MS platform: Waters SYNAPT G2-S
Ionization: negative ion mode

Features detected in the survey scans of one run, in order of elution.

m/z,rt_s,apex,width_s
165.978,378,5.9e3,20
425.173,378,5.7e3,20
445.181,378,4.6e3,32
523.165,378,2.7e3,29
287.146,378,2.2e3,15
229.142,378,1.8e3,29
155.107,378,1.7e3,34
539.238,383,2.5e5,17
387.160,383,5.2e4,17
607.224,383,1.5e4,12
453.167,383,1.5e4,17
523.244,383,6.5e3,20
483.249,383,5.7e3,20
415.226,383,4.1e3,17
535.300,383,3.8e3,17
347.165,383,3.1e3,20
299.182,383,2.6e3,41
295.161,383,2.1e3,20
503.239,383,1.8e3,29
531.268,383,1.8e3,54
469.161,383,1.6e3,29
481.235,387,3.0e5,22
341.119,387,8.0e4,17
175.023,387,3.0e4,22
464.292,387,2.6e4,24
113.024,387,2.3e4,22
409.104,387,2.1e4,17
165.091,387,2.1e4,17
549.220,387,1.9e4,22
272.125,387,1.3e4,29
193.034,387,7.1e3,17
437.172,387,7.0e3,29
273.167,387,4.4e3,20
257.137,387,3.5e3,13
193.088,387,3.4e3,20
359.165,387,3.0e3,25
412.198,387,2.7e3,54
169.122,387,2.4e3,22
329.155,391,1.1e5,20
343.134,391,8.9e4,17
411.119,391,1.6e4,22
397.141,391,1.0e4,20
624.324,391,7.2e3,13
474.168,391,5.7e3,32
220.095,391,5.3e3,22
373.144,391,4.8e3,32
523.208,391,4.1e3,20
377.212,391,3.9e3,22
265.141,391,2.3e3,25
463.246,391,2.0e3,24
327.213,391,1.9e3,17
417.168,391,1.8e3,17
479.104,391,1.7e3,24
425.137,391,1.6e3,12
327.140,395,2.3e5,13
479.219,395,1.9e5,20
389.174,395,7.4e4,17
525.259,395,3.7e4,20
640.319,395,2.8e4,17
429.205,395,1.9e4,17
547.203,395,1.2e4,29
505.255,395,9.7e3,29
629.339,395,8.4e3,17
411.155,395,7.4e3,17
413.193,395,6.4e3,24
459.198,395,5.1e3,20
443.184,395,4.0e3,17
427.152,395,3.0e3,29
471.214,395,2.7e3,37
387.232,395,2.5e3,25
473.229,395,2.4e3,17
247.093,395,2.3e3,25
403.190,395,2.3e3,37
461.176,395,2.2e3,12
423.158,395,1.7e3,54
313.161,395,1.6e3,15
352.080,400,9.6e4,29
467.183,400,3.9e4,20
511.244,400,2.9e4,15
415.190,400,2.5e4,20
567.269,400,1.9e4,15
581.247,400,1.4e4,12
447.251,400,1.1e4,20
507.213,400,8.2e3,12
463.225,400,7.9e3,20
319.135,400,7.7e3,24
529.254,400,7.6e3,20
375.142,400,6.9e3,12
215.127,400,6.4e3,12
367.207,400,5.8e3,20
331.135,400,4.0e3,29
579.229,400,3.1e3,20
181.122,400,2.8e3,15
485.229,400,1.8e3,37
526.237,403,2.7e4,17
449.266,403,1.2e4,12
453.207,403,7.7e3,12
405.206,403,6.7e3,24
441.168,403,6.0e3,17
249.109,403,4.7e3,20
383.164,403,4.1e3,25
532.301,403,3.8e3,29
495.174,403,2.7e3,37
399.120,403,2.4e3,12
237.109,403,2.0e3,33
162.022,403,1.9e3,45
435.216,407,3.3e4,20
481.198,407,2.6e4,15
225.111,407,2.6e4,15
427.189,407,2.2e4,15
391.227,407,1.6e4,15
271.151,407,9.4e3,15
227.126,407,8.4e3,20
269.136,407,7.7e3,24
457.197,407,6.8e3,29
503.180,407,4.8e3,24
459.213,407,4.6e3,34
515.275,407,4.2e3,24
391.190,407,4.1e3,61
413.173,407,4.0e3,41
497.228,407,3.3e3,29
462.277,407,2.9e3,20
293.134,407,2.5e3,12
451.189,407,2.5e3,20
565.289,412,3.2e4,17
280.618,412,4.8e3,42
497.265,412,4.7e3,20
449.173,412,3.0e3,17
497.191,412,2.6e3,34
389.211,412,2.5e3,25
488.183,412,2.4e3,29
507.248,412,2.3e3,36
625.344,412,2.2e3,32
567.305,415,4.6e4,17
495.213,415,2.7e4,17
511.208,415,1.7e4,22
446.282,415,1.5e4,17
411.195,415,1.3e4,17
463.224,415,1.2e4,17
469.217,415,1.1e4,12
429.168,415,9.9e3,13
317.156,415,9.0e3,17
589.286,415,7.3e3,22
467.256,415,7.0e3,20
298.140,415,5.6e3,25
583.299,415,4.5e3,13
514.265,415,2.9e3,17
401.211,415,2.4e3,17
407.163,415,1.6e3,13
511.280,420,2.4e4,17
229.142,420,1.9e4,17
251.125,420,9.9e3,17
287.608,420,3.1e3,17
439.187,420,2.7e3,57
579.265,420,2.7e3,12
443.219,420,2.7e3,37
405.243,420,2.7e3,22
531.209,420,1.9e3,17
273.108,420,1.8e3,17
528.252,424,3.4e5,22
550.233,424,4.5e4,17
461.230,424,1.6e4,17
345.149,424,1.5e4,17
509.228,424,1.4e4,17
417.205,424,1.4e4,20
627.360,424,1.2e4,17
369.149,424,7.5e3,17
487.244,424,5.2e3,17
413.135,424,4.8e3,13
483.210,424,2.9e3,17
238.074,424,2.5e3,20
333.201,424,2.2e3,24
353.227,424,2.1e3,25
465.240,428,2.8e5,15
413.210,428,3.8e4,15
533.225,428,2.9e4,20
455.219,428,1.2e4,12
493.233,428,8.7e3,20
607.334,428,7.2e3,12
477.201,428,2.0e3,20
245.064,428,1.9e3,28
241.142,428,1.8e3,20
369.167,432,9.1e4,12
509.265,432,2.0e4,20
419.220,432,9.7e3,17
441.204,432,3.9e3,29
439.150,432,2.6e3,32
401.192,432,2.5e3,15
355.241,432,1.9e3,17
471.232,436,2.5e5,15
448.297,436,7.2e4,20
510.242,436,2.2e4,12
381.148,436,1.6e4,20
495.249,436,1.2e4,15
437.152,436,6.3e3,12
224.059,436,3.9e3,28
553.289,436,3.7e3,25
517.287,436,3.6e3,15
491.218,436,3.6e3,15
563.234,436,2.0e3,15
